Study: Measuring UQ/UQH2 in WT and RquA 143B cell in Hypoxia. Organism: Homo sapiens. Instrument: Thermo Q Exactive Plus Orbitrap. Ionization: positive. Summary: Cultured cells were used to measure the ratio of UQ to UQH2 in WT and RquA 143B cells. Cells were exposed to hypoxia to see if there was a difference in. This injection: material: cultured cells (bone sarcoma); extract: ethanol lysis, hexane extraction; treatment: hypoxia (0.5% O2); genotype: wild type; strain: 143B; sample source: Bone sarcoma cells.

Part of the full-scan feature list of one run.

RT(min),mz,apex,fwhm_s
9.32,776.656,5.5e4,1
9.32,984.275,3.8e4,18
9.34,822.624,5.2e4,2
9.34,638.634,4.7e4,9
9.35,981.278,1.1e5,20
9.35,618.624,3.6e4,9
9.35,816.586,3.8e4,9
9.38,822.647,5.8e4,7
9.38,790.546,1.3e5,3
9.40,816.596,3.7e4,2
9.40,802.585,3.6e4,2
9.42,790.546,1.2e5,1
9.42,638.644,3.7e4,1
9.42,708.523,5.4e4,20
9.47,790.546,1.4e5,2
9.48,638.637,3.8e4,4
9.49,802.590,3.6e4,9
9.52,790.547,1.5e5,2
9.53,822.645,5.5e4,2
9.55,790.521,1.3e5,7
9.55,822.623,5.3e4,1
9.56,616.628,1.0e5,2
9.56,638.640,4.2e4,4
9.59,790.547,1.4e5,3
9.59,824.550,6.6e4,6
9.59,616.641,1.6e5,1
9.59,798.538,1.0e5,2
9.59,629.635,6.8e4,36
9.59,799.519,5.4e4,2
9.59,893.708,4.1e4,15
9.59,863.673,4.0e4,2
9.59,802.587,4.0e4,3
9.59,617.635,3.9e4,6
9.59,741.545,3.8e4,1
9.59,822.623,5.4e4,3
9.61,616.628,9.2e4,1
9.62,628.622,1.1e5,1
9.63,628.629,1.2e5,5
9.63,822.647,6.5e4,6
9.66,638.633,4.4e4,4
